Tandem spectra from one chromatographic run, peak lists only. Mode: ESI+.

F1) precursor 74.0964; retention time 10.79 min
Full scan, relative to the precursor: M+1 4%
74.0601 1
74.0964 100

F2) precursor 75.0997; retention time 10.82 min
75.0998 100

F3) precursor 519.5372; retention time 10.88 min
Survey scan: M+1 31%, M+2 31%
57.0702 4
71.0856 4
85.1012 3
242.2840 100

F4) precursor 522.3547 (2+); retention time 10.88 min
60.0810 5
86.0964 20
104.1070 67
124.9999 7
184.0734 100
242.2840 5
243.2876 5
339.2887 3

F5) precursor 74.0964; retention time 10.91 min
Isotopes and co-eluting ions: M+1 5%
74.0601 1
74.0965 100

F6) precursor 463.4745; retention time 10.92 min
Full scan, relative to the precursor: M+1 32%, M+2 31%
57.0702 3
71.0856 2
214.2529 100

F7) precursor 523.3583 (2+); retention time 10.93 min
60.0810 6
86.0964 19
87.0998 4
104.1070 67
105.1104 15
124.9999 8
184.0734 100
185.0768 22
340.2922 2

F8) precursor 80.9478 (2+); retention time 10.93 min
52.9912 1
53.0390 2
53.1640 1
54.0342 11
55.6054 1
74.6171 1
77.5753 1
79.0543 12
80.9479 100
87.2395 1
99.2749 1

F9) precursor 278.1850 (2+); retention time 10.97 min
58.0654 98
81.0699 28
84.0808 14
99.0441 17
102.0914 6
115.0390 13
123.1169 84
140.1435 29
145.0496 6
159.0653 29
171.1255 100
171.6272 11
202.1075 62
216.1230 52
258.1697 50
259.1730 4
324.2168 8
380.2790 6

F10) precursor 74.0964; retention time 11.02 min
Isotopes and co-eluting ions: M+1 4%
74.0601 1
74.0965 100

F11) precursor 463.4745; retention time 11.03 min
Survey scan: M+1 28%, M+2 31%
57.0702 3
71.0856 2
214.2529 100

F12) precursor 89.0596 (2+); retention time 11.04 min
53.6737 2
55.9873 2
58.0290 7
58.2957 2
67.8078 2
72.0444 7
72.0809 5
72.1532 3
89.0597 100
105.6199 3
105.6563 3

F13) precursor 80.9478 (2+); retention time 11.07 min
52.2332 1
52.5759 1
53.0389 2
54.0342 34
57.3649 1
65.5645 1
67.0284 2
69.3574 1
72.2684 1
79.0543 15
80.9479 100
91.6211 8
91.6241 3
96.8620 2

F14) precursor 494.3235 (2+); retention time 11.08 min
60.0810 6
86.0964 20
104.1070 72
124.9999 7
184.0734 100
311.2575 3

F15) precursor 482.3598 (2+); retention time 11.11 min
57.0702 4
60.0810 5
62.0602 3
71.0856 4
85.1012 3
86.0964 17
104.1070 100
124.9999 9
184.0733 35
310.3099 2
341.3044 12

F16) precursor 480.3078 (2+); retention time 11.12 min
62.0603 27
67.0544 9
69.0700 16
81.0699 14
83.0855 16
86.0964 32
95.0855 17
97.1012 13
104.1070 81
109.1012 10
121.1012 8
124.9999 19
155.0104 9
181.0260 13
184.0734 37
240.0993 9
308.2943 17
339.2888 100

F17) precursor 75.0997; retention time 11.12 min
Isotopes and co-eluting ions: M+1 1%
75.0998 100

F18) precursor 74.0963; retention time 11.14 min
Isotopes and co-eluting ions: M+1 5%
74.0601 1
74.0964 100

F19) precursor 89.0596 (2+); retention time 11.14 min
53.6668 2
58.0291 6
66.3938 2
71.0687 3
72.0444 4
72.0808 7
72.9371 4
74.9976 3
75.2455 3
75.4666 3
75.4961 5
77.3767 3
81.2467 3
84.4686 3
87.0041 22
89.0597 100
90.9477 3

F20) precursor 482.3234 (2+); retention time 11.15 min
57.0702 3
60.0810 5
71.0856 3
85.1012 2
86.0964 16
104.1070 100
124.9999 9
184.0734 35
341.3046 8

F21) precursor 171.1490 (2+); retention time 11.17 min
55.0545 3
58.0654 2
59.0606 2
68.0496 2
70.0652 2
71.0685 1
72.0444 44
72.0808 5
83.0855 12
89.0709 64
111.0917 5
112.0891 2
112.0950 13
126.1280 1
135.0633 5
153.0739 32
153.1387 2
171.1492 100

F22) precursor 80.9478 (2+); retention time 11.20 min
54.0341 6
54.8314 1
57.2497 1
57.2584 1
68.7615 1
69.9336 1
79.0543 14
80.9479 100

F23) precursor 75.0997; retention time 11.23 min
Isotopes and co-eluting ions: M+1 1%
75.0998 100

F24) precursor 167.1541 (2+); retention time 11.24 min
70.0652 4
81.0447 15
94.0651 1
96.0807 3
98.0964 1
107.0855 2
112.1121 4
121.1010 1
122.0713 24
122.0964 31
124.1121 11
125.1074 1
126.1278 1
139.0978 41
139.1229 1
140.0820 1
167.1543 100

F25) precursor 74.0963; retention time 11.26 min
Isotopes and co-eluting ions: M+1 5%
74.0601 1
74.0964 100

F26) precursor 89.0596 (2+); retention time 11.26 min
51.3847 3
54.2290 3
58.0290 4
70.9103 3
72.0445 10
72.0807 13
74.0581 3
78.0473 3
89.0597 100
91.6209 20
91.6239 10
92.4162 3
92.6421 2
98.7531 3
99.6335 3
104.8188 3

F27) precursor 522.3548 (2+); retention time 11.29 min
60.0810 6
86.0964 19
104.1069 68
124.9998 7
184.0733 100
339.2887 3

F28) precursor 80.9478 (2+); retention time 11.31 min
53.0390 1
54.0342 14
59.4936 1
61.5871 1
66.5489 1
69.3847 1
75.1133 1
75.4290 1
79.0543 13
80.9479 100
91.6236 1

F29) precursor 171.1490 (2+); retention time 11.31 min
55.0546 5
58.0654 2
59.0606 2
70.0653 2
72.0444 44
72.0808 4
83.0855 13
89.0709 70
111.0917 7
112.0951 16
116.1070 2
135.0634 4
153.0740 25
153.1388 1
171.1492 100

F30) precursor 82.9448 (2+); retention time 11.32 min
53.0026 3
53.0389 3
55.0546 100
56.0498 5
82.9449 20

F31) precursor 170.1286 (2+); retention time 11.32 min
59.0606 6
68.0496 6
70.0652 11
92.0495 3
93.0574 2
111.0917 84
112.0757 3
134.0601 17
152.0706 100
170.1288 9

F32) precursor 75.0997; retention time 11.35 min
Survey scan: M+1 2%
75.0553 1
75.0998 100

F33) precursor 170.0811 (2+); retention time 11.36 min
59.0607 7
68.0496 7
70.0652 14
92.0495 4
93.0573 3
111.0917 94
112.0757 3
134.0601 19
152.0707 100
170.0813 18

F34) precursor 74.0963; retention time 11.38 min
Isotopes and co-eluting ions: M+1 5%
74.0601 1
74.0965 100

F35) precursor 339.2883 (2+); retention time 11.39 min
55.0546 43
57.0338 48
57.0702 39
67.0544 37
69.0700 100
71.0856 22
81.0699 55
83.0855 80
85.1012 14
93.0699 25
95.0856 58
97.1012 51
107.0856 20
109.1013 27
111.1169 14
121.1012 34
135.1169 26
339.2891 17

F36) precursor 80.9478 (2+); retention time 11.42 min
51.9775 1
52.1631 1
53.0390 3
54.0342 15
54.3752 1
55.8014 1
70.3134 1
79.0543 11
80.9479 100

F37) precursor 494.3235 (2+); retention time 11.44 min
60.0810 5
86.0964 20
104.1070 75
124.9999 7
184.0734 100
311.2577 4

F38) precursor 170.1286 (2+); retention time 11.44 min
59.0607 7
68.0496 7
70.0652 15
92.0495 4
93.0573 4
111.0917 100
112.0757 3
134.0601 16
152.0707 89
170.1289 13

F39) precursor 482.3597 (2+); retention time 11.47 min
57.0702 6
60.0810 5
62.0602 6
71.0856 6
85.1012 4
86.0964 17
95.0855 3
104.1070 100
124.9999 9
155.0104 2
184.0733 40
310.3100 4
341.3044 25

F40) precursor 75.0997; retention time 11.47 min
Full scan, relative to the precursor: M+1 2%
74.9310 1
75.0553 1
75.0634 1
75.0998 100

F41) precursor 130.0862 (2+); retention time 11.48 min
57.0702 8
70.0652 100
74.0964 10
84.0444 4
86.0059 3
89.0597 22
130.0863 38

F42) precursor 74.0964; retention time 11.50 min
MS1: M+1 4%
74.0601 1
74.0964 100

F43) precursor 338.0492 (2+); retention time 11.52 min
55.0545 19
57.0338 17
57.0702 19
58.0654 60
67.0544 24
69.0699 53
81.0699 100
95.0857 17
96.9953 20
123.1171 19
154.0864 29
155.0898 50
182.0814 70
183.0845 98
223.8318 16
256.2630 29
278.9469 15
320.5631 15

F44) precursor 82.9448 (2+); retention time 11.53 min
53.0026 3
53.0390 3
55.0546 100
56.0498 4
82.9449 16

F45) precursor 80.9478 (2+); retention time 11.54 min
51.2332 1
53.0389 2
54.0342 14
65.9482 1
68.9249 1
79.0543 11
80.9479 100

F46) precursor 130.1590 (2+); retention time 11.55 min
57.0702 17
70.0652 45
74.0964 22
84.0444 1
86.0058 1
89.0597 7
130.1591 100

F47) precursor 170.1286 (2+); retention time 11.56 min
59.0606 7
68.0496 8
70.0652 17
92.0495 4
93.0572 4
111.0917 100
112.0757 4
134.0600 10
152.0706 55
170.1289 12

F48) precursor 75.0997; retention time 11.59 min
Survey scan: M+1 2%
75.0554 1
75.0635 1
75.0998 100

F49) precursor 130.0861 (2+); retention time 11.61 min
57.0702 78
70.0652 68
74.0964 100
89.0597 10
130.0863 22

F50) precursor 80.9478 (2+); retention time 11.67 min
53.0389 3
54.0342 11
54.6585 1
54.6632 1
59.8541 1
60.1078 1
61.8674 1
64.2669 1
74.4476 2
76.3518 1
77.9736 1
79.0542 13
80.9479 100
88.2480 1
91.1999 1

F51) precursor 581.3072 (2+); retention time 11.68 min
55.0546 6
57.0702 6
67.0544 10
69.0700 14
81.0699 16
83.0855 16
93.0699 4
95.0855 19
97.1012 12
98.9842 37
109.0285 5
109.1012 11
111.1169 4
121.1012 12
135.1169 10
149.1326 5
155.0104 100
339.2888 16

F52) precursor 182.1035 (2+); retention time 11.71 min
55.0546 3
70.0652 5
72.0808 5
83.0856 32
96.0807 12
98.0600 3
98.0965 6
100.1121 48
111.0917 7
126.2791 3
137.0459 100
137.1076 7
139.1234 4
140.0827 3
154.0863 37
165.1391 5
166.6278 3
166.9859 5

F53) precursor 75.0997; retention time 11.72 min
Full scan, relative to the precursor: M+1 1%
74.9310 1
75.0999 100

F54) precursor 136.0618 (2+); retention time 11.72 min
91.0543 1
119.0353 1
136.0619 100

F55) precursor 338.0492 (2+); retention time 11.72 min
58.0654 100
81.0699 12
82.0651 9
99.0917 7
112.0757 26
114.0914 8
121.1013 4
123.1168 12
126.0913 5
138.1278 44
154.1228 4
168.1383 4
169.1334 4
183.0845 5
183.1492 19

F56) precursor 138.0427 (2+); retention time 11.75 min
82.0651 3
95.0433 3
111.0383 4
120.0386 4
138.0431 100

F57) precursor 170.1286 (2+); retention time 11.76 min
59.0606 6
68.0496 8
70.0652 15
92.0494 3
93.0573 3
111.0917 100
112.0756 4
134.0600 7
152.0706 43
170.1288 12

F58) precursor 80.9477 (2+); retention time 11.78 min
53.0389 3
53.2621 1
54.0342 11
56.2113 1
67.9032 1
74.1759 1
77.3247 1
79.0543 15
80.9479 100
83.2109 1
99.8152 2

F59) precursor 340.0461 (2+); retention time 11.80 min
55.0547 33
57.0702 41
58.0655 40
67.0544 21
68.1311 22
69.0700 100
71.0372 23
71.0856 30
81.0700 46
83.0855 48
84.0888 22
95.0855 21
97.1013 43
121.9329 21
162.6349 24
302.6329 29
309.3874 22
319.4692 24

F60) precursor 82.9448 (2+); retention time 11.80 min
53.0026 3
53.0389 4
55.0546 100
56.0498 3
82.9449 14

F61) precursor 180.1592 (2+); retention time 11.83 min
54.9055 10
56.1488 9
62.5312 11
70.0652 76
75.3708 10
77.0746 13
92.3387 11
104.9564 9
105.7823 11
111.0916 17
127.3264 11
137.1073 100
140.1805 12
151.0614 12
152.1185 21
165.1267 11
186.9280 13

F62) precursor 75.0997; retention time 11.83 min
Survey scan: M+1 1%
74.9310 1
75.0635 1
75.0998 100

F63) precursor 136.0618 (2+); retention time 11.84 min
91.0541 1
91.6213 1
119.0352 1
136.0618 100

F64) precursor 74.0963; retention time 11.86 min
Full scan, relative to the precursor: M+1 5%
74.0601 1
74.0964 100

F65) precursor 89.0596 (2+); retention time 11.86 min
50.6273 3
55.0545 4
59.4267 2
70.0537 3
72.0445 5
72.0808 13
72.9371 4
74.9977 7
75.4961 5
81.3966 3
83.1465 3
87.0041 36
89.0597 100
90.9478 4
92.2534 3
108.9583 6

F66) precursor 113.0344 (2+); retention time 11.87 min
70.0288 29
95.0240 2
95.0604 1
96.0080 18
113.0346 100

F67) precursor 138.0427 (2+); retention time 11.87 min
95.0434 3
111.0382 5
120.0386 5
138.0431 100

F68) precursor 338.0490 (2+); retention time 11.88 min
58.0654 100
69.0698 9
81.0700 12
91.6217 8
111.0917 11
112.0755 9
114.0913 14
119.0014 8
123.1171 15
132.1021 9
138.1279 46
154.0865 33
155.0898 28
182.0812 27
183.0848 28
183.1493 17
224.5276 8
250.9379 7

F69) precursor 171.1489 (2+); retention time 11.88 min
55.0545 4
58.0654 3
59.0606 2
70.0653 3
71.0685 2
72.0444 49
72.0809 3
83.0855 12
89.0709 72
111.0917 8
112.0950 22
116.1070 2
135.0636 2
153.0740 7
153.1022 2
171.1492 100

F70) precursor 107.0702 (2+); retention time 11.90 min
53.7643 2
56.7396 3
57.3792 3
63.0443 6
71.0684 4
72.5955 3
83.7158 4
84.4885 3
86.3568 3
89.0598 100
107.0702 3
111.9680 3
112.5187 3
115.6390 3
118.0784 4
124.0756 3

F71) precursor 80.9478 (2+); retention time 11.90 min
53.0389 3
54.0342 17
57.4866 1
57.5308 2
60.8286 1
70.4160 1
71.1835 1
74.7184 1
77.7393 2
79.0543 16
80.9479 100
91.6208 3
91.6235 3
98.1969 2

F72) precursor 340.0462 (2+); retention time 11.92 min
57.0701 49
68.5953 35
69.0699 60
70.0734 38
70.7048 36
73.0342 44
74.1259 36
84.4245 34
95.0852 47
102.7048 37
107.7139 36
118.0862 100
193.2199 36
202.0999 38
212.7581 52
243.9571 40
256.4924 41
347.8537 42

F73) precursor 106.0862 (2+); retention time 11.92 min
70.0652 79
72.0444 4
88.0757 100
106.0863 87

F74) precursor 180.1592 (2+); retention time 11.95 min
53.3128 17
63.4397 17
64.8405 18
70.0652 79
86.1481 17
95.9389 17
97.0760 18
108.6581 19
111.0917 30
112.6247 17
125.1074 39
137.1075 100
142.5928 18
163.1120 33
163.1224 20
182.3204 20
189.0916 18
190.8189 18

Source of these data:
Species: Mus musculus
Mass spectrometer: Thermo Exactive Plus Orbitrap
Time: 9 h
Material: bone marrow-derived macrophages
Method: HILIC, positive mode
Genotype: wild type
Treatment: medium control (no LPS, complete medium)
Sample: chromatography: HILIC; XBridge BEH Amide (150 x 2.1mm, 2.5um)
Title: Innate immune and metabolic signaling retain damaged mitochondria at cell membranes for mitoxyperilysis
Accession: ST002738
